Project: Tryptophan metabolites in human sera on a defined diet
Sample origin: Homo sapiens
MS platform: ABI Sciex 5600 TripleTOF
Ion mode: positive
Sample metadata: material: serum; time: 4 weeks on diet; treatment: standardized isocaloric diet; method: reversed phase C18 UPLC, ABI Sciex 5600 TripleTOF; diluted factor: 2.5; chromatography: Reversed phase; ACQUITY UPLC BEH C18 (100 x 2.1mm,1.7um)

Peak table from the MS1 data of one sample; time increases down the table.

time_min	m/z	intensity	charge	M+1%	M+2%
2.15	203.073	3.3e2	-	-	-
2.15	98.992	3.0e2	-	-	-
2.15	136.074	2.9e2	-	-	-
2.15	205.109	2.8e2	-	-	-
2.15	219.196	2.6e2	-	-	-
2.15	155.017	2.4e2	-	-	-
2.15	145.061	2.1e2	-	-	-
2.15	153.071	1.6e2	-	-	-
2.15	236.963	1.6e2	-	-	-
2.15	182.082	1.5e2	-	-	-
2.15	139.123	1.3e2	-	-	-
2.15	90.954	1.3e2	-	-	-
2.15	153.106	7.9e1	-	-	-
2.15	95.056	6.8e1	-	-	-
2.15	101.948	5.8e1	-	-	-
2.19	79.059	3.2e2	-	-	-
2.19	77.044	2.7e2	-	-	-
2.19	105.078	1.2e2	-	-	-
2.19	169.114	1.0e2	-	-	-
2.19	124.049	5.8e1	-	-	-
2.23	91.061	3.2e2	-	-	-
2.23	93.077	2.2e2	-	-	-
2.23	118.075	1.1e2	-	-	-
2.26	165.583	4.6e2	-	-	-
2.26	169.213	1.4e2	-	-	-
2.26	113.069	1.1e2	-	-	-
2.34	282.150	4.2e2	-	-	-
2.34	183.130	1.3e2	-	-	-
2.34	223.089	8.6e1	-	-	-
2.34	163.090	7.1e1	-	-	-
2.34	139.052	6.5e1	-	-	-
2.38	101.068	2.6e2	-	-	-
2.38	151.076	2.2e2	-	-	-
2.38	279.164	2.1e2	-	-	-
2.38	218.010	1.8e2	-	-	-
2.38	211.080	1.6e2	-	-	-
2.38	86.102	1.2e2	-	-	-
2.38	271.291	1.1e2	-	-	-
2.38	154.101	9.9e1	-	-	-
2.38	224.090	9.7e1	-	-	-
2.38	358.241	9.6e1	-	-	-
2.38	327.112	7.9e1	-	-	-
2.38	142.098	7.7e1	-	-	-
2.38	99.125	7.4e1	-	-	-
2.38	83.055	7.0e1	-	-	-
2.38	85.107	6.4e1	-	-	-
2.38	156.002	6.3e1	-	-	-
2.38	221.176	6.0e1	-	-	-
2.38	123.092	5.1e1	-	-	-
2.38	215.148	4.8e1	-	-	-
2.42	243.110	4.3e2	-	-	-
2.42	225.280	4.3e2	-	-	-
2.42	353.356	3.8e2	-	-	-
2.42	139.088	2.4e2	-	-	-
2.42	335.163	1.7e2	-	-	-
2.42	369.395	1.6e2	-	-	-
2.42	384.347	1.5e2	-	-	-
2.42	465.497	1.5e2	-	-	-
2.42	153.141	1.4e2	-	-	-
2.42	297.290	1.4e2	-	-	-
2.42	249.081	1.2e2	-	-	-
2.42	201.977	1.2e2	-	-	-
2.42	127.159	1.1e2	-	-	-
2.42	230.127	1.1e2	-	-	-
2.42	221.137	1.0e2	-	-	-
2.42	202.128	9.4e1	-	-	-
2.42	227.225	8.9e1	-	-	-
2.42	225.982	8.2e1	-	-	-
2.42	142.978	8.2e1	-	-	-
2.42	241.910	7.4e1	-	-	-
2.42	218.951	7.3e1	-	-	-
2.42	215.994	7.2e1	-	-	-
2.42	115.096	7.0e1	-	-	-
2.42	257.274	6.8e1	-	-	-
2.42	130.084	6.1e1	-	-	-
2.42	139.124	6.0e1	-	-	-
2.42	150.040	5.9e1	-	-	-
2.42	156.082	5.2e1	-	-	-
2.42	170.133	4.6e1	-	-	-
2.46	279.129	5.8e2	-	-	-
2.46	141.000	1.4e2	-	-	-
2.46	258.913	8.9e1	-	-	-
2.46	371.357	8.1e1	-	-	-
2.46	186.130	6.5e1	-	-	-
2.46	193.939	6.0e1	-	-	-
2.46	123.128	5.0e1	-	-	-
2.46	161.112	5.0e1	-	-	-
2.46	133.040	4.8e1	-	-	-
2.53	281.081	1.0e2	-	-	-
2.53	172.114	9.2e1	-	-	-
2.53	127.086	8.4e1	-	-	-
2.53	154.980	6.6e1	-	-	-
2.53	191.955	5.8e1	-	-	-
2.53	172.995	4.4e1	-	-	-
2.57	97.975	4.1e2	-	-	-
2.57	141.971	3.6e2	-	-	-
2.57	208.966	3.5e2	-	-	-
2.57	143.972	3.3e2	-	-	-
2.57	220.135	2.8e2	-	-	-
2.57	157.980	2.6e2	-	-	-
2.57	99.976	2.5e2	-	-	-
2.57	220.205	2.4e2	1	20	-
2.57	190.952	2.3e2	-	-	-
2.57	123.066	2.2e2	-	-	-
2.57	275.918	1.9e2	-	-	-
2.57	128.042	1.8e2	-	-	-
2.57	171.014	1.7e2	-	-	-
2.57	101.972	1.7e2	-	-	-
2.57	141.081	1.5e2	-	-	-
2.57	131.979	1.4e2	-	-	-
2.57	126.969	1.4e2	-	-	-
2.57	110.017	1.3e2	-	-	-
2.57	170.098	1.3e2	-	-	-
2.57	239.114	1.3e2	-	-	-
2.57	129.981	1.2e2	-	-	-
2.57	140.085	1.1e2	-	-	-
2.57	86.066	1.0e2	-	-	-
2.57	182.980	1.0e2	-	-	-
2.57	108.053	9.8e1	-	-	-
2.57	135.055	9.5e1	-	-	-
2.57	121.039	9.0e1	-	-	-
2.57	205.181	8.8e1	-	-	-
2.57	118.948	8.5e1	-	-	-
2.57	132.113	8.5e1	-	-	-
2.57	217.882	8.5e1	-	-	-
2.57	116.984	8.4e1	-	-	-
2.57	250.063	7.8e1	-	-	-
2.57	115.950	7.5e1	-	-	-
2.57	103.048	7.5e1	-	-	-
2.57	90.514	7.4e1	-	-	-
2.57	165.071	7.4e1	-	-	-
2.57	172.150	7.0e1	-	-	-
2.57	125.107	6.4e1	-	-	-
2.57	104.079	6.3e1	-	-	-
2.57	199.188	5.8e1	-	-	-
2.57	183.081	5.5e1	-	-	-
2.57	178.106	5.4e1	-	-	-
2.57	135.128	4.0e1	-	-	-
2.61	55.937	2.0e2	-	-	-
2.61	121.075	1.0e2	-	-	-
2.61	87.951	7.3e1	-	-	-
2.61	72.085	4.1e1	-	-	-
2.65	185.099	3.8e2	-	-	-
2.65	128.079	2.7e2	-	-	-
2.65	163.128	2.2e2	-	-	-
2.65	102.100	1.6e2	-	-	-
2.65	145.968	1.6e2	-	-	-
2.65	126.067	1.5e2	-	-	-
2.65	147.127	1.5e2	-	-	-
2.65	210.947	1.3e2	-	-	-
2.65	112.084	1.1e2	-	-	-
2.65	102.063	9.6e1	-	-	-
2.65	133.038	6.9e1	-	-	-
2.65	102.021	5.1e1	-	-	-
2.65	171.130	3.9e1	-	-	-
2.69	167.086	2.3e2	-	-	-
2.69	199.127	2.2e2	-	-	-
2.69	59.052	1.7e2	-	-	-
2.69	175.993	1.4e2	-	-	-
2.72	234.008	2.3e2	-	-	-
2.72	100.940	1.3e2	-	-	-
2.72	151.936	1.2e2	-	-	-
2.72	173.147	1.2e2	-	-	-
2.72	101.068	1.2e2	-	-	-
2.76	169.113	2.6e2	-	-	-
2.76	122.068	7.2e1	-	-	-
2.84	207.037	4.5e2	-	-	-
2.84	127.084	4.3e2	-	-	-
2.84	143.049	4.3e2	-	-	-
2.84	161.026	2.2e2	-	-	-
2.84	145.083	1.5e2	-	-	-
2.84	271.294	9.1e1	-	-	-
2.84	128.003	8.5e1	-	-	-
2.84	188.112	7.3e1	-	-	-
2.84	131.129	4.0e1	-	-	-
2.88	100.119	3.5e2	-	-	-
2.88	146.131	2.1e2	-	-	-
2.88	200.094	1.9e2	-	-	-
2.88	218.108	1.7e2	-	-	-
2.88	182.097	1.4e2	-	-	-
2.88	186.016	1.0e2	-	-	-
2.88	73.949	9.4e1	-	-	-
2.88	98.068	7.8e1	-	-	-
2.88	253.207	7.4e1	-	-	-
2.88	113.044	7.0e1	-	-	-
2.88	116.082	7.0e1	-	-	-
2.88	202.126	5.5e1	-	-	-
2.92	130.061	2.4e2	-	-	-
2.92	205.108	2.2e2	-	-	-
2.92	213.119	1.7e2	-	-	-
2.92	201.097	1.4e2	-	-	-
2.92	384.345	1.3e2	-	-	-
2.92	125.034	1.1e2	-	-	-
2.92	367.341	9.8e1	-	-	-
2.92	156.118	8.8e1	-	-	-
2.92	158.017	7.2e1	-	-	-
2.92	141.104	7.2e1	-	-	-
2.92	185.003	6.9e1	-	-	-
2.92	109.038	6.0e1	-	-	-
2.92	170.133	5.8e1	-	-	-
